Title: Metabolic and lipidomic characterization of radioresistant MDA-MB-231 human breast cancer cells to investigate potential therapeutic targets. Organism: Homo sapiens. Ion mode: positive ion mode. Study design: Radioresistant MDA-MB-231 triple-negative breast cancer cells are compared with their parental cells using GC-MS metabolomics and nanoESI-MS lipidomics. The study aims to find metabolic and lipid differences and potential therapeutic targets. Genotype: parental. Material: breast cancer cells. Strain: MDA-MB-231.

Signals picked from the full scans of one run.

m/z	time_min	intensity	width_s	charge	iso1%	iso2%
759.8	0.35	2.1e4	1	-	-	-
676.2	0.35	1.9e4	15	-	-	-
687.3	0.35	1.9e4	17	-	-	-
1038.3	0.35	1.7e4	2	-	-	-
734.5	0.35	3.4e4	8	1	38	-
785.4	0.35	3.3e4	4	-	-	-
812.6	0.35	2.4e4	2	1	72	-
685.1	0.35	2.3e4	3	-	-	-
1169.4	0.35	2.2e4	2	-	-	-
780.6	0.35	1.8e4	9	-	-	-
1009.5	0.35	3.5e4	7	-	-	-
610.6	0.35	3.3e4	9	-	-	-
817.2	0.35	2.6e4	1	-	-	-
747.6	0.35	2.2e4	4	-	-	-
1038.6	0.35	1.9e4	3	1	94	-
799.1	0.35	1.9e4	1	-	-	-
599.1	0.35	1.9e4	3	-	-	-
624.2	0.35	1.6e4	2	-	-	-
985.3	0.36	2.4e4	5	1	95	-
1035.4	0.36	2.4e4	1	-	-	-
894.8	0.36	2.0e4	3	-	-	-
616.6	0.36	2.0e4	2	-	-	-
537.1	0.36	1.7e4	16	-	-	-
1014.8	0.36	1.7e4	3	-	-	-
532.2	0.36	3.2e4	7	-	-	-
1169.7	0.36	1.9e4	2	-	-	-
831.8	0.36	1.9e4	3	-	-	-
1015.4	0.36	1.7e4	7	-	-	-
585.1	0.36	2.6e4	8	-	-	-
748.6	0.36	2.6e4	2	-	-	-
1070.2	0.36	2.2e4	2	-	-	-
686.0	0.36	2.1e4	4	-	-	-
596.2	0.36	2.1e4	6	-	-	-
562.5	0.36	1.9e4	2	-	-	-
1008.5	0.36	2.4e4	5	-	-	-
808.5	0.36	2.1e4	5	-	-	-
831.4	0.36	1.8e4	4	-	-	-
641.1	0.36	1.7e4	1	-	-	-
825.9	0.36	1.7e4	8	1	68	-
1028.2	0.36	1.6e4	1	-	-	-
508.9	0.36	1.6e4	1	-	-	-
610.8	0.37	3.4e4	11	-	-	-
808.5	0.37	2.5e4	3	-	-	-
814.8	0.37	2.2e4	11	-	-	-
797.5	0.37	2.1e4	2	-	-	-
790.8	0.37	2.0e4	5	-	-	-
811.6	0.37	2.0e4	7	-	-	-
1073.4	0.37	1.9e4	2	-	-	-
1130.4	0.37	1.7e4	2	-	-	-
670.2	0.37	1.6e4	2	-	-	-
794.4	0.37	1.6e4	6	-	-	-
593.0	0.37	2.9e4	6	-	-	-
1168.4	0.37	2.4e4	4	-	-	-
793.3	0.37	2.0e4	7	-	-	-
1033.0	0.37	1.8e4	3	-	-	-
671.1	0.37	1.8e4	3	-	-	-
624.9	0.37	2.0e4	12	-	-	-
797.7	0.37	1.8e4	6	-	-	-
897.1	0.37	1.7e4	1	-	-	-
791.0	0.37	1.7e4	6	-	-	-
836.1	0.37	1.7e4	1	1	67	-
1079.2	0.37	1.6e4	1	-	-	-
817.1	0.37	2.7e4	2	-	-	-
593.9	0.37	2.3e4	4	-	-	-
806.4	0.37	1.7e4	5	1	75	-
984.5	0.37	1.7e4	1	-	-	-
592.7	0.37	2.8e4	2	-	-	-
775.0	0.37	2.2e4	9	-	-	-
798.9	0.37	2.1e4	1	-	-	-
1168.8	0.37	1.8e4	4	-	-	-
675.9	0.37	1.6e4	3	-	-	-
1009.1	0.38	3.4e4	5	-	-	-
768.6	0.38	2.7e4	4	-	-	-
687.3	0.38	2.3e4	3	1	54	-
615.5	0.38	1.9e4	3	-	-	-
986.6	0.38	1.7e4	5	-	-	-
756.5	0.38	1.6e4	3	-	-	-
705.1	0.38	2.3e4	1	-	-	-
944.1	0.38	2.3e4	4	-	-	-
792.6	0.38	2.0e4	5	-	-	-
598.9	0.38	1.8e4	11	-	-	-
707.5	0.38	1.7e4	4	-	-	-
759.5	0.38	3.3e4	5	-	-	-
594.3	0.38	3.1e4	8	-	-	-
532.2	0.38	3.0e4	3	-	-	-
911.2	0.38	1.7e4	2	-	-	-
1034.5	0.38	1.7e4	9	-	-	-
504.5	0.38	1.7e4	7	-	-	-
843.3	0.38	1.7e4	6	-	-	-
763.5	0.38	1.6e4	5	-	-	-
537.3	0.38	1.6e4	5	-	-	-
810.5	0.38	2.5e4	10	-	-	-
1008.8	0.38	2.2e4	2	-	-	-
823.1	0.38	2.1e4	8	-	-	-
1041.7	0.38	2.0e4	8	-	-	-
897.0	0.38	1.9e4	1	1	53	-
812.3	0.38	1.9e4	7	-	-	-
576.1	0.38	1.7e4	1	-	-	-
1033.0	0.38	1.7e4	5	-	-	-
794.7	0.38	2.7e4	3	-	-	-
805.3	0.38	2.5e4	5	-	-	-
704.4	0.38	2.1e4	4	-	-	-
824.8	0.38	2.0e4	3	-	-	-
1040.1	0.38	2.0e4	4	-	-	-
744.5	0.38	1.8e4	11	-	-	-
1034.1	0.38	1.8e4	8	-	-	-
562.6	0.38	1.8e4	1	-	-	-
774.3	0.38	1.7e4	4	-	-	-
1156.8	0.38	1.6e4	2	-	-	-
944.2	0.38	1.6e4	8	-	-	-
1014.5	0.39	2.9e4	5	-	-	-
718.5	0.39	2.7e4	7	-	-	-
783.6	0.39	2.2e4	10	-	-	-
793.5	0.39	1.6e4	4	-	-	-
720.1	0.39	3.0e4	4	-	-	-
577.8	0.39	2.1e4	5	-	-	-
613.0	0.39	2.1e4	4	-	-	-
624.5	0.39	1.9e4	14	1	59	-
1168.4	0.39	1.8e4	2	-	-	-
1168.0	0.39	1.8e4	3	-	-	-
1038.1	0.39	1.8e4	5	-	-	-
895.6	0.39	2.9e4	4	-	-	-
747.5	0.39	2.2e4	1	-	-	-
583.1	0.39	1.8e4	3	-	-	-
776.4	0.39	1.7e4	4	-	-	-
782.6	0.39	3.3e4	8	-	-	-
835.2	0.39	2.4e4	7	-	-	-
508.7	0.39	2.3e4	4	-	-	-
832.7	0.39	1.9e4	2	-	-	-
576.6	0.40	2.7e4	9	-	-	-
815.7	0.40	2.3e4	16	-	-	-
772.7	0.40	1.9e4	7	-	-	-
626.8	0.40	1.8e4	4	-	-	-
762.2	0.40	3.0e4	4	-	-	-
746.3	0.40	2.6e4	1	-	-	-
565.1	0.40	1.7e4	7	-	-	-
676.4	0.40	1.6e4	2	-	-	-
1040.8	0.40	1.6e4	3	1	78	-
610.9	0.40	2.8e4	4	-	-	-
1036.4	0.40	2.4e4	12	-	-	-
798.8	0.40	2.3e4	17	-	-	-
796.9	0.40	2.3e4	10	-	-	-
1055.8	0.40	2.1e4	4	-	-	-
772.8	0.40	2.0e4	1	-	-	-
824.8	0.40	2.0e4	14	-	-	-
614.8	0.40	1.7e4	10	-	-	-
641.3	0.40	1.7e4	7	-	-	-
564.2	0.40	2.7e4	10	1	49	-
703.6	0.40	2.5e4	6	1	69	-
625.0	0.40	2.2e4	12	-	-	-
748.7	0.40	2.0e4	1	-	-	-
564.7	0.40	1.9e4	3	-	-	-
591.2	0.40	1.6e4	7	-	-	-
778.3	0.40	1.6e4	4	-	-	-
895.7	0.40	2.8e4	10	-	-	-
1035.3	0.40	2.3e4	6	-	-	-
719.7	0.40	1.8e4	3	-	-	-
826.4	0.40	1.6e4	4	1	66	-
907.2	0.40	1.6e4	1	-	-	-
808.8	0.41	2.0e4	0	1	78	-
821.4	0.41	1.9e4	2	-	-	-
816.6	0.41	2.6e4	3	-	-	-
706.5	0.41	2.2e4	6	-	-	-
1013.9	0.41	2.8e4	5	-	-	-
796.4	0.41	2.2e4	9	-	-	-
687.7	0.41	2.1e4	10	-	-	-
607.2	0.41	2.0e4	3	-	-	-
1038.8	0.41	2.0e4	6	-	-	-
776.3	0.41	1.8e4	8	-	-	-
927.2	0.41	1.7e4	1	-	-	-
627.0	0.41	2.4e4	10	-	-	-
733.8	0.41	2.1e4	1	-	-	-
703.1	0.41	2.0e4	6	-	-	-
508.6	0.41	2.5e4	5	-	-	-
774.9	0.41	2.4e4	17	-	-	-
820.6	0.41	2.3e4	2	-	-	-
612.0	0.41	2.0e4	8	-	-	-
797.2	0.41	2.0e4	3	-	-	-
533.1	0.41	1.7e4	4	-	-	-
808.5	0.42	2.8e4	4	-	-	-
817.4	0.42	2.6e4	4	-	-	-
985.5	0.42	1.7e4	1	-	-	-
1067.9	0.42	1.7e4	2	-	-	-
608.7	0.42	2.3e4	2	-	-	-
577.1	0.42	2.0e4	7	-	-	-
986.3	0.42	1.9e4	11	-	-	-
671.2	0.42	1.8e4	7	-	-	-
579.0	0.42	3.3e4	5	-	-	-
759.8	0.42	3.2e4	2	-	-	-
798.6	0.42	2.6e4	3	-	-	-
833.7	0.42	2.2e4	6	-	-	-
810.1	0.42	1.7e4	2	-	-	-
718.5	0.42	3.1e4	3	-	-	-
480.7	0.42	1.8e4	2	-	-	-
1168.8	0.42	1.7e4	2	-	-	-
617.0	0.42	1.6e4	6	-	-	-
1156.0	0.42	1.6e4	3	-	-	-
1034.7	0.42	3.0e4	2	1	87	-
684.3	0.42	2.5e4	5	-	-	-
896.6	0.42	2.3e4	10	-	-	-
